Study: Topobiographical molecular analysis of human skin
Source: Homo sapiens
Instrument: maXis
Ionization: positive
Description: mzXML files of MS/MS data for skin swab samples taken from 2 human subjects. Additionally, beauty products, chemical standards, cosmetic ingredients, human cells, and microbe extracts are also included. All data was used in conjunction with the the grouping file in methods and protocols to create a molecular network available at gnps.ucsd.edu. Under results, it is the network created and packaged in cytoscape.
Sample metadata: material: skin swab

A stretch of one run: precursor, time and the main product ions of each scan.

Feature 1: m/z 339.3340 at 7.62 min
Peak m/z	RA
167.1389	5.6
168.1439	7.6
177.1636	6.3
181.1579	12.0
227.2391	9.0
239.2418	5.6
275.2646	9.3
296.1057	7.6
303.2194	7.0
303.3062	11.6
313.2020	6.3
317.2396	6.3
337.1020	100.0
337.2022	6.0

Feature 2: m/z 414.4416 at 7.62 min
Peak m/z	RA
95.0845	8.2
108.0888	8.2
109.1019	7.8
117.0883	9.0
121.1022	8.6
133.1016	7.4
156.0940	7.4
173.0229	7.4
173.1494	15.2
175.1355	10.2
176.1357	7.4
185.1318	7.4
232.9054	7.4
233.1753	6.6
239.1186	12.1
253.2536	8.6
310.1634	7.0
331.1676	7.8
350.2857	8.2
352.3988	16.8
366.4075	15.2
367.4264	7.8
378.4076	16.4
378.4472	7.4
395.3992	14.4
396.2734	9.8
396.3407	7.4
396.4182	100.0
397.4243	16.8
398.4197	9.0
410.1981	8.2
411.3573	42.2
412.3652	50.0

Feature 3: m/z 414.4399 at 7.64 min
Peak m/z	RA
105.0310	6.6
109.1000	5.5
115.0748	6.1
115.1071	5.5
117.0897	23.8
121.0980	5.3
127.1466	5.0
137.1064	7.9
173.1512	7.1
175.1334	14.5
176.1385	5.5
193.1539	6.3
233.1757	5.0
238.0860	5.3
239.1239	5.5
239.1351	5.3
252.0150	5.5
255.2033	5.3
265.0761	5.8
266.1681	5.0
291.0914	6.1
291.2305	5.0
305.3316	8.4
352.3928	8.4
361.3867	6.3
366.3985	5.3
367.2686	7.9
367.3943	5.0
378.4034	12.1
379.1904	6.1
391.2083	5.8
394.3984	5.3
396.4171	100.0
397.4200	50.1
411.3596	31.9
412.3655	48.0

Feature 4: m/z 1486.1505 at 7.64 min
Peak m/z	RA
99.0796	10.8
115.0751	15.3
115.1113	94.2
116.1096	13.4
117.0898	56.0
118.0945	11.5
127.0749	12.1
135.0840	12.7
159.1335	12.7
173.1523	100.0
174.1578	22.3
175.1322	12.1
175.1583	12.7
176.1339	10.8
217.1813	12.1
231.1948	16.6
232.2022	14.0
407.3565	17.8
408.3201	12.7
482.1619	12.7
814.5161	12.7
1153.1201	13.4
1416.7151	12.1
1482.9578	13.4
1483.5463	8.9
1483.8373	9.6
1483.8888	21.0

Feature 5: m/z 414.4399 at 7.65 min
Peak m/z	RA
115.1099	6.1
117.0892	21.4
118.0933	5.0
131.9871	7.1
134.9685	6.9
137.1042	5.0
141.0713	7.9
144.0623	5.5
153.1597	6.1
163.0784	5.0
163.1470	5.0
173.1539	11.1
175.1322	11.3
177.0977	5.8
177.1321	5.5
189.1464	6.1
191.2274	6.1
233.1713	5.0
239.1180	5.0
266.1682	5.0
277.2047	5.3
310.0712	7.4
313.2089	5.0
352.3954	11.9
353.7029	6.6
366.3980	5.0
367.4115	4.5
371.3799	7.7
377.2072	6.3
378.4083	14.8
379.4126	7.7
396.4182	100.0
397.4238	33.0
406.6628	5.3
411.3615	17.7
412.3640	47.8

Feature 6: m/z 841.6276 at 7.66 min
Peak m/z	RA
115.1120	27.4
116.1154	3.9
117.0897	17.7
134.1107	2.8
157.1192	3.1
159.1374	6.9
173.1522	50.0
174.1551	4.3
175.1311	12.3
231.1960	11.0
232.1954	5.1
233.1747	9.9
291.2151	4.2
309.2246	3.5
311.2157	3.9
371.2399	4.1
429.2778	4.0
433.3495	2.9
503.3563	3.2
619.4479	3.6
624.3712	2.8
719.4879	3.3
756.5340	3.5
757.0273	8.5
796.5896	3.1
830.1216	4.1
833.7964	3.0
838.6341	84.3
839.1363	100.0
839.2687	3.7
839.5633	3.7
839.6401	49.2

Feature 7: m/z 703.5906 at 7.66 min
Peak m/z	RA
86.0972	5.6
99.0549	4.9
115.1102	9.6
117.0918	15.4
118.0969	5.8
125.0006	6.8
173.1536	15.4
174.1583	5.1
175.1291	13.0
184.0729	100.0
185.0786	5.1
215.1586	5.1
221.1371	6.5
231.1936	7.0
233.1763	7.7
244.1617	4.7
291.2150	6.3
298.7345	5.6
327.7507	5.8
329.2028	4.9
350.2628	5.6
358.9419	5.4
365.1288	4.9
371.2191	5.1
406.9475	4.9
434.8925	5.6
440.9084	5.6
504.3756	4.9
505.8546	4.9
517.3123	5.1
541.4173	5.6
636.4614	5.4
688.5142	5.1
693.9189	5.6
700.5125	6.8
701.4962	8.6

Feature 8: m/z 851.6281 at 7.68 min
Peak m/z	RA
115.1100	14.8
117.0886	15.8
173.1505	35.0
175.1301	15.5
231.1946	17.6
232.1980	7.3
233.1718	11.7
234.1824	8.8
289.2349	10.6
290.2415	9.8
327.2143	8.3
348.2757	7.5
349.2522	17.6
419.4670	8.0
447.3010	9.1
621.4228	9.1
847.6569	100.0
848.6541	93.8
849.0889	9.3
849.5631	7.3
849.6587	50.5
850.1065	8.6

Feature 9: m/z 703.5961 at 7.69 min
Peak m/z	RA
117.0913	20.2
124.9991	9.4
133.0843	5.2
139.0711	5.2
174.1425	8.6
175.1339	9.6
184.0722	100.0
185.0725	16.7
186.1178	5.7
190.0824	5.7
199.1176	4.9
217.1109	5.7
243.1714	5.4
274.1707	7.1
295.2442	5.7
309.2277	5.4
310.2249	4.9
332.2250	4.9
342.2541	4.9
362.2563	5.4
362.9301	5.9
365.1339	5.4
381.2798	4.9
383.3051	4.9
395.9371	4.9
397.7748	5.7
400.3087	5.2
408.8463	5.4
424.7115	5.7
447.2972	5.4
464.7759	5.4
505.3159	5.2
514.3472	4.9
524.3899	5.7
685.1943	6.2
685.5775	5.2

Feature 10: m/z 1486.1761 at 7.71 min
Peak m/z	RA
97.0625	24.2
101.0954	25.3
115.0729	24.2
115.1104	67.0
116.1117	20.9
117.0919	20.9
173.1529	100.0
174.1599	16.5
189.1489	27.5
231.2060	14.3
274.0950	24.2
289.2456	23.1
1273.6049	20.9
1421.3654	20.9
1464.1816	15.4
1484.3969	20.9

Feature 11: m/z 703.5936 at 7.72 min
Peak m/z	RA
98.9809	9.2
99.0746	6.2
104.1100	6.4
115.1123	10.3
117.0905	19.0
124.9993	11.8
137.1040	6.2
159.1366	5.4
173.1577	6.7
175.1312	6.2
184.0733	100.0
185.0732	15.1
186.0745	6.4
191.1121	5.6
214.1506	5.4
231.1959	8.2
233.1739	9.2
245.1503	5.1
251.8508	5.6
278.2149	5.4
291.2155	11.8
306.2006	7.2
311.9221	5.4
313.2649	5.4
337.1023	5.6
337.2374	5.4
351.7497	5.1
356.7827	5.4
365.1364	9.7
419.4344	6.4
441.2755	6.2
532.9015	5.6
613.3464	5.6
690.4973	6.2
701.4796	5.9
702.0386	5.6

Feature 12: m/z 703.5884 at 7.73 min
Peak m/z	RA
104.1080	4.6
115.0762	4.2
115.1092	4.6
117.0876	10.7
124.9990	9.9
127.0748	4.6
155.9872	4.0
157.1266	4.2
173.1542	12.6
175.1293	8.0
177.0923	4.0
184.0735	100.0
184.1081	4.8
185.0765	5.3
215.1555	5.5
233.1748	12.0
252.1475	4.4
263.1277	4.4
275.2153	4.0
291.2168	5.9
298.7356	4.0
305.1856	5.2
309.2383	4.0
317.9554	6.1
324.2361	4.6
336.1721	8.0
365.1328	5.7
367.2685	8.0
387.8023	4.8
425.3113	5.2
515.3750	4.8
609.9390	4.4
614.3513	4.6
617.4153	4.4
618.4222	5.3
701.4667	4.2

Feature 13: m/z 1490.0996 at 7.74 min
Peak m/z	RA
97.0997	5.5
115.0772	5.0
115.1111	7.2
116.1149	5.0
117.0920	5.3
118.0954	4.6
173.1541	12.5
175.1303	5.0
217.1871	4.6
231.1921	9.6
233.1775	9.6
283.2783	5.5
347.2895	4.4
717.5261	4.6
722.6959	5.9
984.5413	4.2
1474.2146	2.9
1476.2280	3.3
1483.7345	3.9
1485.1036	35.5
1485.6970	3.7
1486.1096	100.0
1486.4429	3.7
1486.8414	6.4
1487.1119	68.2
1487.3497	3.7
1487.5217	4.6
1487.8739	3.1
1488.1234	32.5

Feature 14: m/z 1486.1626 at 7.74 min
Peak m/z	RA
97.0997	9.1
99.0786	7.5
100.0824	7.5
115.0793	11.0
115.1119	61.0
116.1160	15.7
117.0919	40.2
157.1241	7.9
159.1341	7.9
173.1519	100.0
174.1574	17.3
175.1327	11.0
176.1322	6.7
231.1974	12.6
233.1773	15.0
289.2409	7.1
347.2784	9.1
969.1683	7.5
1482.6560	7.9
1482.8773	6.3
1484.6115	10.2

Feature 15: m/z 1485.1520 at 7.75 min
Peak m/z	RA
115.0766	10.1
115.1111	81.9
117.0927	28.7
118.0910	11.2
159.1366	11.2
173.1532	100.0
174.1566	28.7
175.1267	15.4
175.1635	16.5
233.1726	22.9
291.2134	15.4
347.2740	9.0
759.6229	10.1
946.3171	10.1
967.2072	10.6
1054.8423	10.1
1228.3564	10.6
1422.9249	11.2

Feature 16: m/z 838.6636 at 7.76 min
Peak m/z	RA
101.0946	20.4
115.1119	72.0
117.0903	51.6
133.0889	17.2
173.1518	100.0
174.1567	34.4
175.1307	33.1
231.1960	54.8
233.1729	35.7
234.1761	26.7
247.1935	17.2
251.1813	20.4
289.2365	75.2
291.2227	22.3
311.2177	26.7
371.2294	17.8
407.2962	21.7
427.3055	21.7
445.3157	19.7
754.0499	44.0
756.5361	33.7
757.0357	32.5
757.5328	44.0
830.6292	35.7
834.0999	17.8
834.6555	22.9
835.2545	16.6

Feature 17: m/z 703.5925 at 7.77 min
Peak m/z	RA
109.1020	6.1
115.1104	15.5
117.0892	10.7
124.9985	19.2
125.0591	6.1
126.0058	6.9
173.1503	10.4
174.1152	5.9
175.1303	10.4
177.1071	5.9
184.0722	100.0
185.0747	9.3
185.1373	6.7
191.1228	7.2
214.1623	6.7
216.1365	5.9
216.1599	6.1
231.1853	6.9
232.1294	7.7
233.1686	15.5
255.1651	8.0
264.1834	7.5
264.2674	6.1
315.2633	6.1
345.2362	6.1
357.1923	7.5
357.7711	6.9
358.2715	7.2
359.2619	6.7
365.1348	11.7
389.2602	6.7
411.8993	7.7
426.7956	6.4
697.1534	6.4
700.5128	8.5
701.4454	7.7

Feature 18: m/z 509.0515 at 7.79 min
Peak m/z	RA
115.1105	100.0
157.1198	47.0
173.1527	89.0
174.0856	42.0
203.1105	76.0
214.1529	75.0
222.1376	43.0
225.8179	37.0
231.0950	75.0
231.1929	59.0
271.1219	32.0
272.1966	55.0
280.1815	39.0
289.1678	48.0
329.1564	32.0
330.2396	32.0
347.1718	40.0
348.2163	57.0
387.2505	33.0
405.2161	58.0
405.3216	36.0
463.2520	34.0
501.3820	51.0
501.7149	35.0
502.6889	47.0
503.0172	61.0
503.3648	40.0
505.3334	41.0

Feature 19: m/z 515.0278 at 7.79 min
Peak m/z	RA
115.1122	47.7
151.0753	44.3
173.1558	51.1
175.1302	46.6
183.0817	30.7
189.0033	35.2
193.7782	31.8
202.1016	55.7
207.0181	36.4
209.0262	31.8
212.1218	30.7
213.0929	30.7
227.0475	30.7
227.1288	46.6
231.1240	51.1
235.1576	56.8
245.1389	73.9
247.0451	73.9
249.0620	56.8
251.0636	36.4
251.1635	33.0
252.1602	33.0
261.1428	45.4
305.1262	36.4
307.1092	34.1
309.0960	35.2
313.2702	100.0
314.2772	44.3
347.1337	58.0
418.8117	31.8
423.1835	40.9
481.3558	51.1
483.3652	76.1
499.3703	40.9
501.3712	59.1
512.6737	89.7

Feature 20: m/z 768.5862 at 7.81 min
Peak m/z	RA
115.1121	5.5
117.0906	2.6
133.0817	3.3
173.1505	9.7
175.1323	5.1
231.1925	4.2
234.1723	2.6
251.1854	2.9
289.2860	2.8
291.2540	2.4
339.2849	2.5
347.2804	2.5
357.7785	2.9
369.3439	2.5
405.3163	2.8
592.5673	5.0
610.5651	2.8
657.6294	2.4
743.0491	6.4
743.5512	3.3
757.5749	5.5
758.0798	3.3
760.3461	2.4
763.7433	2.5
764.5118	20.7
765.0173	37.3
765.5179	32.0
765.5907	73.8
765.6917	3.5
766.0211	12.6
766.0903	100.0
766.5179	6.6
766.5916	74.2

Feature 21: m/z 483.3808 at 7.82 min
Peak m/z	RA
97.1026	18.7
109.0956	14.6
125.1008	17.1
129.1586	20.3
143.1092	15.5
153.0881	17.1
160.9701	16.3
165.1590	16.3
169.0940	17.1
169.1974	17.1
171.1044	52.8
172.1006	16.3
175.1304	31.7
189.1116	100.0
190.1095	17.1
191.1804	15.5
197.1224	17.1
198.9970	15.5
211.0892	15.5
227.1265	32.5
239.1564	25.2
239.2399	30.9
241.2606	16.3
259.1822	16.3
285.2828	11.4
293.2389	17.9
300.2563	15.5
313.2719	15.5
349.2298	16.3
409.2524	17.1
410.2907	20.3
435.3642	29.3
436.3666	27.6
463.3888	10.6
480.3851	61.0
481.3538	21.1

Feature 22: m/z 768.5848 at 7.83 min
Peak m/z	RA
99.0785	2.3
115.1114	9.9
173.1521	5.1
214.1534	2.4
231.1907	5.0
232.1945	3.2
233.1720	2.4
252.1411	2.6
262.1353	2.3
265.1730	2.5
289.2331	2.9
470.3904	2.3
583.9237	2.3
592.5724	4.2
725.0278	2.4
743.0512	2.7
743.5679	6.8
744.0608	3.5
756.9127	2.2
757.5710	3.3
758.0623	2.2
764.0580	3.6
764.4468	2.1
764.5157	15.1
765.0165	26.0
765.5179	33.7
765.5863	75.8
766.0232	14.1
766.0905	100.0
766.1733	2.5
766.5291	5.1
766.5924	48.9
766.9004	2.2
767.0091	3.3

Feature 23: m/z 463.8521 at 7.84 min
Peak m/z	RA
115.1121	39.6
117.0901	9.4
133.0856	11.1
159.1366	10.2
173.1519	42.6
174.1535	9.8
214.1553	35.7
232.1870	11.1
233.1664	10.6
243.1752	37.9
244.1708	11.9
261.2081	11.9
272.1932	17.9
272.7012	12.3
314.1911	17.9
327.3150	10.2
347.1837	10.6
359.2656	10.6
401.3376	14.9
405.2444	10.6
429.2843	19.6
429.7538	9.8
451.0221	13.2
452.8465	34.0
453.3493	20.0
455.3283	100.0
455.8312	37.9
456.8338	11.9
458.9310	11.1
461.3278	10.6

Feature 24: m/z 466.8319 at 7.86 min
Peak m/z	RA
115.1119	19.7
117.0906	17.3
173.1536	66.2
174.1537	26.8
185.1347	20.5
214.1538	17.3
231.1965	20.5
232.1295	17.3
238.2272	17.3
239.1425	15.8
243.1775	36.2
252.1444	18.1
272.1937	36.2
272.6947	16.5
273.2038	17.3
301.2198	18.9
313.1911	16.5
371.2468	20.5
389.9313	18.9
429.2818	16.5
444.3170	15.8
451.3432	16.5
455.3283	97.7
455.8286	39.4
456.3374	43.3
463.8357	100.0
464.3400	31.5
464.8400	35.4

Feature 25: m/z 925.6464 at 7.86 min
Peak m/z	RA
115.1135	2.8
175.9900	4.2
224.1361	2.6
226.9983	3.6
229.9223	3.9
247.9325	4.4
250.9073	3.5
268.9337	3.5
311.2309	2.5
319.9336	3.4
321.9279	7.8
339.9372	3.1
341.9361	4.5
358.3656	4.3
359.9443	3.8
431.9438	3.2
433.9391	5.1
453.9515	6.9
454.9265	2.7
487.2919	2.8
545.9560	4.3
563.9619	6.5
565.9570	4.2
566.9434	2.6
635.9771	3.4
676.9781	2.9
677.9719	13.9
678.9853	5.0
769.9799	3.8
777.5417	2.6
789.9918	10.7
790.9775	5.2
812.4916	2.6
922.0095	100.0
923.0153	46.7
924.0175	7.3

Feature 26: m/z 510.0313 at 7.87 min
Peak m/z	RA
115.1144	19.1
173.1534	45.4
175.1314	19.4
193.1168	23.0
214.1542	26.6
223.1286	21.4
225.8159	16.8
231.1261	12.5
231.1926	31.6
231.8131	14.1
243.1763	13.2
249.0625	13.2
251.1587	13.8
269.7288	13.2
271.1200	11.8
272.1973	14.5
280.1774	13.2
289.2398	12.2
307.1419	17.8
330.2342	12.8
347.1714	17.4
356.7829	14.8
388.2866	14.1
405.2158	16.4
425.3142	14.8
503.3592	18.4
507.4350	17.1
508.3555	100.0

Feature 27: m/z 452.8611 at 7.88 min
Peak m/z	RA
115.0751	9.6
115.1114	36.5
117.0920	15.0
135.1186	9.2
145.1213	11.5
173.0884	8.8
173.1533	100.0
174.1569	11.9
175.1327	30.8
185.1425	9.6
193.1427	11.5
201.1597	10.0
203.1627	10.8
214.1541	22.7
224.1688	10.4
231.1924	53.9
233.1762	40.4
234.1877	11.5
241.1975	9.6
243.1764	16.9
269.7210	16.5
272.1982	9.2
289.2344	29.2
291.2149	18.5
298.7368	10.0
299.2385	10.0
301.2172	9.2
309.2243	10.8
349.2596	15.8
397.2715	8.8
405.3149	15.0
427.3038	11.2
445.0926	8.8

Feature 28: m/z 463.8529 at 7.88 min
Peak m/z	RA
115.1100	18.3
117.0918	17.0
173.1510	46.1
185.1320	29.7
186.1260	11.4
214.1589	18.0
231.1944	23.2
232.2005	8.2
243.1730	36.3
251.1635	7.8
269.7173	14.4
270.2239	8.2
272.1988	37.3
275.1889	11.1
291.2126	8.2
299.2616	9.5
330.2350	7.8
383.3137	13.1
388.2858	7.8
388.7974	8.2
405.2244	8.5
405.3285	9.5
426.3029	7.8
429.2816	18.0
452.4927	7.8
452.8500	17.0
453.3413	34.6
455.3280	100.0
455.8251	39.2
456.3335	14.7

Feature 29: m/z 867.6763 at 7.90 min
Peak m/z	RA
115.1107	72.7
117.0896	84.8
129.0908	37.9
159.1366	63.6
173.1525	98.5
174.1676	33.3
175.1310	63.6
175.1530	30.3
176.1358	31.8
185.1320	39.4
191.1117	36.4
214.1506	42.4
231.1935	60.6
233.1731	100.0
272.2548	33.3
309.0914	30.3
329.2205	34.8
349.2595	33.3
372.2383	31.8
487.3242	33.3
542.3237	40.9
572.3554	36.4
599.4424	36.4
679.4557	34.8
757.0824	31.8
773.5051	30.3
774.9766	34.8
853.5506	31.8
863.6527	48.5
864.6746	50.0
865.6266	53.0
865.6779	39.4
865.9500	37.9

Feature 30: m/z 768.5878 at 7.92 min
Peak m/z	RA
115.1129	3.0
117.0899	6.6
173.1533	18.7
175.1330	2.7
204.1540	2.1
231.1989	5.2
233.1727	3.0
269.7141	2.1
291.2609	2.1
592.5602	2.7
631.5588	2.5
743.0621	4.5
743.5554	2.9
744.0480	2.6
758.0864	4.1
763.7600	2.1
764.5161	14.9
764.6888	2.5
765.0183	31.4
765.5218	28.2
765.5897	87.7
765.6842	2.9
765.8640	2.1
766.0202	13.1
766.0901	100.0
766.3782	2.5
766.5306	4.0
766.5913	44.1
766.7402	2.9
767.0270	3.2

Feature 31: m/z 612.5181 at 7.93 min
Peak m/z	RA
111.1172	9.9
115.1134	7.7
117.0957	8.1
133.0855	38.1
141.1586	7.7
165.0901	7.0
173.1590	7.7
175.1363	15.8
177.1102	14.3
213.1074	7.7
218.1785	7.3
221.1383	16.5
231.1913	7.0
232.1385	8.4
265.1611	14.3
273.1906	7.3
276.1461	9.5
283.1746	9.5
297.2804	7.0
309.1813	9.5
309.2348	7.0
313.3082	27.8
314.3073	12.5
328.2004	8.1
357.3373	15.8
371.2263	24.9
372.2306	13.9
447.2637	7.0
480.0074	7.0
495.0465	7.0
518.9001	7.3
531.3192	8.1
594.6089	8.4
595.4744	100.0
596.4803	32.6
597.4855	16.1

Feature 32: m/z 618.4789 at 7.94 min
Peak m/z	RA
93.0675	67.7
117.0907	71.0
141.1089	64.5
175.1329	58.1
184.0811	67.7
186.1341	87.1
227.1942	90.3
233.1723	67.7
256.2396	64.5
262.2577	61.3
269.7184	77.4
283.2645	100.0
291.2156	80.7
298.7390	61.3
299.2340	64.5
307.7507	96.7
314.3179	61.3
329.1736	67.7
365.2860	61.3
369.2218	67.7
384.2437	61.3
407.2941	51.6
417.2954	61.3
423.3319	87.1
559.4112	61.3
569.4340	64.5
570.3453	71.0
580.3358	71.0
597.4954	58.1
598.4731	58.1
601.4984	61.3
605.4398	74.2
615.6035	80.7

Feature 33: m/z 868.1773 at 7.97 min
Peak m/z	RA
105.0717	27.4
117.0891	42.1
137.1040	23.2
173.1525	100.0
174.1598	21.1
214.1526	23.2
215.0885	28.4
224.0705	22.1
231.1948	24.2
232.1878	21.1
233.1680	37.9
249.1353	21.1
291.2202	23.2
304.1584	21.1
331.2184	22.1
353.2428	21.1
364.3254	22.1
369.2654	29.5
411.7177	23.2
427.3092	22.1
549.2957	23.2
655.2662	23.2
756.5222	22.1
757.0322	25.3
758.0183	22.1
772.0005	33.7
773.4866	22.1
774.9934	27.4
793.5337	28.4
799.0059	23.2
799.5151	22.1
839.4427	23.2
851.6351	24.2
859.1553	31.6
865.5471	36.9
865.9066	27.4

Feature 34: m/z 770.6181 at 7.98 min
Peak m/z	RA
115.0793	5.8
115.1125	8.4
117.0886	12.0
173.1539	32.1
174.1534	8.9
176.1349	6.5
184.0703	9.6
202.0517	7.0
214.1614	10.1
221.1399	5.8
231.1961	14.6
233.1752	15.1
251.0312	5.8
264.3288	6.0
272.1918	7.0
285.2392	6.2
290.2357	5.5
301.2214	5.8
328.2653	9.6
330.2386	8.4
355.7396	6.0
427.3092	5.5
486.3574	6.0
610.5707	10.1
612.5903	14.9
613.5923	8.4
619.4374	7.7
629.5482	5.5
746.5289	8.4
760.9222	6.0
766.5916	12.7
767.0912	12.5
767.6005	9.1
768.0659	100.0
768.5697	97.1
769.0684	33.6

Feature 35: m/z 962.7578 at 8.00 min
Peak m/z	RA
111.1173	26.8
117.0843	23.2
157.1192	24.4
173.1524	50.0
175.1322	25.6
201.0893	24.4
206.9933	43.9
217.1756	25.6
231.1984	23.2
232.1995	26.8
243.1717	25.6
264.0705	30.5
325.2611	29.3
339.1938	26.8
347.2823	30.5
406.3301	24.4
410.4362	23.2
437.2590	25.6
463.2560	26.8
475.1808	25.6
544.1500	28.1
659.5640	26.8
661.5440	31.7
672.9990	25.6
757.0338	25.6
757.5314	30.5
774.0479	24.4
796.4604	26.8
873.1385	28.1
958.1972	46.3
958.7794	29.3
959.6893	34.2
959.7786	100.0
960.1749	61.0
960.6591	40.2
960.7974	59.8

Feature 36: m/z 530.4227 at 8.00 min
Peak m/z	RA
139.1135	72.4
173.1469	72.4
183.1680	68.9
189.0033	79.3
193.1401	100.0
199.1347	79.3
215.1586	72.4
231.2006	72.4
233.1758	68.9
244.1648	86.2
245.1257	65.5
249.1324	75.8
261.1387	68.9
261.7076	72.4
272.1928	68.9
301.7191	75.8
312.7903	79.3
344.3394	65.5
412.3193	89.7
437.2423	65.5
445.8482	86.2
497.3877	48.3
498.4012	72.4
502.6891	65.5
509.4201	68.9
510.4168	65.5
511.3920	68.9
523.0437	72.4
527.3697	62.1
527.9066	75.8

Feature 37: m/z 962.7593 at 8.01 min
Peak m/z	RA
115.1125	27.6
117.0914	34.5
125.1304	24.1
157.1192	24.1
173.1538	59.8
175.1347	44.8
177.0924	25.3
187.1257	28.7
191.0185	28.7
231.1942	96.5
289.2405	25.3
305.1060	25.3
347.2860	37.9
348.2823	24.1
407.3101	27.6
421.1834	25.3
443.4544	24.1
484.3955	25.3
521.4172	25.3
652.7347	24.1
661.5360	25.3
725.5427	28.7
756.5313	35.6
757.0613	47.1
945.7168	44.8
946.7016	54.0
957.7625	26.4
958.7697	62.1
958.8665	28.7
959.1677	29.9
959.2421	37.9
959.6852	49.4
959.7870	95.4
960.1653	81.6
960.7104	46.0
960.7916	100.0

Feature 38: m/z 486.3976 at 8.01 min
Peak m/z	RA
101.0944	25.7
108.0869	27.0
115.0773	27.0
115.1103	24.3
117.0911	100.0
118.0943	43.3
145.1214	35.2
173.1543	20.3
174.1232	25.7
175.1322	55.5
177.1136	29.7
185.1591	33.8
195.1291	25.7
214.0955	25.7
233.1733	35.2
239.2379	33.8
245.1755	37.9
251.1702	25.7
251.1952	35.2
255.2257	29.7
262.2000	28.4
269.7187	29.7
302.8148	32.4
349.2646	27.0
405.3568	28.4
449.7820	29.7
453.3624	25.7
484.3911	25.7

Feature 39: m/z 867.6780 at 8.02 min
Peak m/z	RA
115.1110	74.5
117.0926	68.4
173.1543	76.5
231.1951	85.7
233.1754	100.0
289.2372	37.7
371.2332	21.4
387.2664	34.7
407.2993	33.7
414.8099	24.5
429.2910	38.8
490.1270	22.5
596.4823	22.5
684.4250	21.4
685.0597	24.5
740.9611	24.5
754.0686	39.8
757.0198	32.6
757.5298	22.5
762.4482	22.5
773.4963	22.5
782.4728	22.5
813.5181	22.5
845.4390	23.5
846.7691	26.5
864.6587	31.6

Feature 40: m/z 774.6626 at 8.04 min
Peak m/z	RA
115.0793	7.5
115.1134	6.8
117.0910	6.8
124.9991	13.0
130.1229	7.1
149.1290	7.1
175.1337	9.4
184.0698	15.9
185.1346	8.4
203.0929	8.8
207.2106	7.8
231.1948	7.8
243.1743	7.1
252.2657	6.8
255.2317	13.0
264.2669	17.5
271.2126	7.5
272.2089	7.8
282.2818	22.4
283.2794	7.5
284.2796	7.1
290.2235	7.1
290.2506	7.1
300.2877	9.7
307.7506	8.4
330.2313	8.1
347.2754	13.6
368.1299	7.8
386.2299	9.4
462.8020	9.1
482.8603	8.4
591.4617	7.5
612.5924	100.0
613.5919	49.7
614.5891	13.0
657.4153	7.5
